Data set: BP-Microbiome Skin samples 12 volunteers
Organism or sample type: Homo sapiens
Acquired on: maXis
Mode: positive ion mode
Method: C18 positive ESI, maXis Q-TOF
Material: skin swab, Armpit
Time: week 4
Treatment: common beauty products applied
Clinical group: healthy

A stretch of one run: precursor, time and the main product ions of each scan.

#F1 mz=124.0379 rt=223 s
Peak m/z | Relative intensity
----- | -----
124.038 | 100
100.030 | 72
97.030 | 64
82.026 | 61
97.988 | 43

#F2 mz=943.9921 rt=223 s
Peak m/z | Relative intensity
----- | -----
943.989 | 100
791.775 | 17
227.137 | 16
320.123 | 16
329.109 | 16
445.186 | 15
238.917 | 14
414.118 | 14
530.031 | 12
367.214 | 12
506.030 | 12
603.869 | 12
663.168 | 12
375.126 | 11
392.948 | 11
643.223 | 11
530.072 | 11
358.140 | 11

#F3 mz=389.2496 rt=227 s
Peak m/z | Relative intensity
----- | -----
389.251 | 100
351.128 | 12
373.188 | 12
271.063 | 11
175.036 | 10
387.298 | 10
171.121 | 10
173.142 | 10
244.038 | 10
177.072 | 9
149.055 | 9
315.039 | 9
146.035 | 8
205.095 | 8
123.047 | 8
287.071 | 8
136.935 | 8
247.094 | 8

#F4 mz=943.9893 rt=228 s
Peak m/z | Relative intensity
----- | -----
943.988 | 100
568.356 | 20
731.667 | 14
555.047 | 14
580.332 | 13
823.079 | 13
820.133 | 13
775.289 | 13
117.072 | 12
593.978 | 12
549.245 | 11
638.844 | 11
442.836 | 11
449.832 | 10
803.932 | 10
839.315 | 10
940.129 | 10
801.280 | 10

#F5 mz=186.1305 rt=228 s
Peak m/z | Relative intensity
----- | -----
163.114 | 100
128.948 | 41
100.071 | 40
127.096 | 33
107.085 | 32
115.965 | 31
161.094 | 30
84.093 | 28
186.134 | 27
119.068 | 25
125.032 | 25
146.964 | 24
143.962 | 23
145.102 | 23
163.940 | 23
182.120 | 23
114.946 | 22
159.981 | 22

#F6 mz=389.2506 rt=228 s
Peak m/z | Relative intensity
----- | -----
389.247 | 100
123.077 | 11
181.137 | 11
195.072 | 11
164.932 | 11
385.926 | 10
133.089 | 10
212.103 | 10
369.141 | 10
339.116 | 9
353.251 | 8
353.330 | 8
157.080 | 8
329.012 | 8
275.077 | 8
351.128 | 8
352.130 | 8
387.106 | 8

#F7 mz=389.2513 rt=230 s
Peak m/z | Relative intensity
----- | -----
389.252 | 100
206.107 | 26
207.124 | 22
177.098 | 19
370.907 | 17
191.083 | 17
288.882 | 17
374.210 | 16
291.198 | 15
387.256 | 15
137.058 | 14
165.013 | 14
387.192 | 14
152.944 | 14
167.071 | 14
231.115 | 14
354.249 | 14
369.140 | 14

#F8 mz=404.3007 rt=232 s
Peak m/z | Relative intensity
----- | -----
404.302 | 100
244.128 | 25
109.100 | 23
165.164 | 23
261.150 | 23
367.240 | 22
240.073 | 21
358.023 | 19
85.026 | 19
282.007 | 18
97.103 | 17
301.077 | 17
332.141 | 16
197.081 | 16
183.178 | 16
402.298 | 16
203.008 | 15
145.059 | 15

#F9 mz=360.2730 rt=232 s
Peak m/z | Relative intensity
----- | -----
360.277 | 100
184.074 | 31
107.082 | 28
179.029 | 27
181.158 | 24
179.064 | 22
349.179 | 22
227.131 | 22
327.189 | 21
125.092 | 20
344.237 | 20
358.249 | 20
144.105 | 19
162.026 | 18
162.003 | 17
202.049 | 17
105.031 | 16
258.110 | 16

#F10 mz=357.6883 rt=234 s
Peak m/z | Relative intensity
----- | -----
184.072 | 100
104.104 | 64
162.020 | 60
179.052 | 39
180.052 | 34
357.685 | 32
123.117 | 31
279.177 | 30
145.049 | 29
252.103 | 27
348.681 | 27
323.196 | 26
125.095 | 26
280.228 | 26
215.172 | 25
267.211 | 25
258.104 | 22
135.078 | 21

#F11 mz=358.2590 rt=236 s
Peak m/z | Relative intensity
----- | -----
358.258 | 100
162.023 | 14
184.076 | 14
356.243 | 12
341.676 | 11
104.106 | 9
349.190 | 7
95.051 | 7
161.129 | 7
179.142 | 7
304.110 | 7
109.102 | 7
226.937 | 6
157.105 | 6
163.020 | 6
354.014 | 6
145.059 | 6
219.141 | 6

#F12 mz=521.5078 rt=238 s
Peak m/z | Relative intensity
----- | -----
498.499 | 100
279.925 | 51
356.971 | 50
86.096 | 47
325.871 | 46
344.149 | 45
299.155 | 44
195.097 | 43
228.109 | 42
323.121 | 41
442.480 | 41
519.271 | 41
293.165 | 39
325.107 | 37
435.226 | 37
507.507 | 36
242.956 | 35
267.117 | 35

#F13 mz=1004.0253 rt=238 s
Peak m/z | Relative intensity
----- | -----
943.986 | 100
942.979 | 30
657.223 | 27
274.030 | 27
561.858 | 24
840.248 | 23
699.213 | 22
958.959 | 22
487.774 | 21
658.681 | 21
363.991 | 20
606.965 | 20
899.717 | 20
253.140 | 20
280.830 | 19
581.372 | 19
492.765 | 19
672.863 | 19

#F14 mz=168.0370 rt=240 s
Peak m/z | Relative intensity
----- | -----
84.959 | 100
149.024 | 33
139.983 | 32
168.035 | 31
86.059 | 28
125.088 | 25
98.059 | 25
125.979 | 23
143.995 | 23
125.994 | 22
151.189 | 16
134.015 | 15
140.067 | 8
109.062 | 7
151.089 | 6

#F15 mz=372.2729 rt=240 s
Peak m/z | Relative intensity
----- | -----
372.275 | 100
353.188 | 24
295.194 | 24
301.112 | 23
109.104 | 22
239.107 | 22
95.098 | 21
210.811 | 21
239.132 | 21
273.891 | 21
161.091 | 20
259.105 | 19
168.035 | 18
314.193 | 18
354.193 | 18
133.069 | 17
347.914 | 17
286.946 | 16

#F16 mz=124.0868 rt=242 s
Peak m/z | Relative intensity
----- | -----
124.085 | 100
97.029 | 31
108.070 | 24

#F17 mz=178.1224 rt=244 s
Peak m/z | Relative intensity
----- | -----
178.119 | 100
114.095 | 49
135.043 | 44
128.953 | 42
119.051 | 38
136.076 | 36
175.028 | 34
141.128 | 33
132.970 | 28
159.971 | 26

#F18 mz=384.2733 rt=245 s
Peak m/z | Relative intensity
----- | -----
384.276 | 100
223.126 | 27
97.062 | 27
282.251 | 25
284.272 | 24
209.119 | 23
200.878 | 22
247.128 | 22
124.045 | 22
224.205 | 21
233.169 | 21
239.126 | 21
144.103 | 20
351.247 | 20
99.046 | 19
308.092 | 19
333.687 | 19
367.275 | 19

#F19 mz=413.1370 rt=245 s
Peak m/z | Relative intensity
----- | -----
142.938 | 100
352.163 | 73
254.198 | 68
257.222 | 59
213.162 | 58
272.209 | 36
271.205 | 35
172.121 | 33
370.174 | 31
253.192 | 31
161.134 | 28
351.166 | 27
396.340 | 25
184.127 | 24
411.291 | 24
178.169 | 22
137.068 | 22
163.153 | 22

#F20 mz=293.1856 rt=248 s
Peak m/z | Relative intensity
----- | -----
293.189 | 100
239.778 | 40
137.058 | 35
264.091 | 33
177.053 | 32
101.054 | 31
257.169 | 26
275.265 | 26
234.899 | 25
227.854 | 23
235.103 | 22
233.117 | 19
231.094 | 18
277.204 | 16

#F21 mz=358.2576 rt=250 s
Peak m/z | Relative intensity
----- | -----
358.258 | 100
137.133 | 29
155.141 | 17
95.084 | 14
163.079 | 10
96.089 | 7
196.084 | 7
131.033 | 7
178.078 | 7
299.176 | 7
207.104 | 7
283.190 | 6
215.160 | 6
321.077 | 6
138.133 | 6
233.907 | 5
270.314 | 5
296.812 | 5

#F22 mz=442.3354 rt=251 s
Peak m/z | Relative intensity
----- | -----
425.307 | 100
442.331 | 43
233.175 | 32
159.152 | 28
426.314 | 28
355.121 | 28
399.798 | 28
173.116 | 25
368.255 | 25
117.092 | 24
145.047 | 23
182.072 | 23
125.092 | 20
175.132 | 20
307.178 | 20
193.147 | 19
161.054 | 18
291.211 | 18

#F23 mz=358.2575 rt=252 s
Peak m/z | Relative intensity
----- | -----
358.258 | 100
95.085 | 17
298.005 | 11
95.022 | 9
137.137 | 9
155.146 | 9
356.749 | 9
197.112 | 8
264.153 | 8
193.048 | 7
232.180 | 7
144.100 | 7
187.027 | 7
225.108 | 7
179.138 | 7
336.977 | 7
145.047 | 6
161.064 | 6

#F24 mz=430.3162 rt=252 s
Peak m/z | Relative intensity
----- | -----
430.315 | 100
227.123 | 14
191.182 | 10
145.046 | 10
204.121 | 7
191.149 | 7
107.085 | 7
217.108 | 7
428.241 | 7
177.127 | 6
230.086 | 6
364.040 | 6
393.220 | 6
101.054 | 6
109.104 | 6
245.133 | 6
338.991 | 5
251.088 | 5

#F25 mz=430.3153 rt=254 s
Peak m/z | Relative intensity
----- | -----
430.317 | 100
428.295 | 75
155.068 | 56
173.082 | 41
168.043 | 24
145.052 | 24
121.098 | 22
395.272 | 21
323.182 | 20
85.029 | 19
189.113 | 19
415.665 | 18
258.810 | 18
372.168 | 18
245.129 | 17
414.248 | 17
151.011 | 16
400.992 | 16

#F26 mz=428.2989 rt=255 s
Peak m/z | Relative intensity
----- | -----
428.301 | 100
295.187 | 11
238.926 | 11
191.105 | 10
401.880 | 9
125.097 | 9
193.141 | 9
145.051 | 8
263.120 | 8
109.102 | 8
144.110 | 8
193.083 | 7
141.130 | 7
208.182 | 7
278.958 | 6
249.189 | 6
270.121 | 6
82.077 | 6

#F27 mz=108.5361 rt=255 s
Peak m/z | Relative intensity
----- | -----
98.512 | 100
87.002 | 68
105.394 | 17

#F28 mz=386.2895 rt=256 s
Peak m/z | Relative intensity
----- | -----
386.288 | 100
91.053 | 10
124.844 | 10
273.230 | 10
384.275 | 10
131.086 | 8
189.162 | 8
315.216 | 8
95.088 | 8
137.096 | 8
113.108 | 8
241.137 | 8
323.093 | 8
189.203 | 7
328.147 | 7
135.115 | 7
208.166 | 7
144.103 | 7

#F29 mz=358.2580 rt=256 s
Peak m/z | Relative intensity
----- | -----
358.259 | 100
95.083 | 17
356.246 | 16
172.886 | 15
282.131 | 15
137.133 | 14
259.012 | 14
238.217 | 14
215.064 | 13
156.145 | 13
145.068 | 13
299.097 | 13
111.046 | 12
306.089 | 12
123.077 | 12
144.107 | 12
210.139 | 11
300.181 | 11

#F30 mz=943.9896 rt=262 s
Peak m/z | Relative intensity
----- | -----
943.983 | 100
427.041 | 18
742.942 | 18
288.967 | 17
331.088 | 17
193.083 | 17
476.239 | 17
89.059 | 17
549.235 | 16
778.130 | 16
769.018 | 15
917.669 | 14
444.716 | 14
937.126 | 14
359.993 | 13
372.255 | 13
316.247 | 13
636.128 | 12
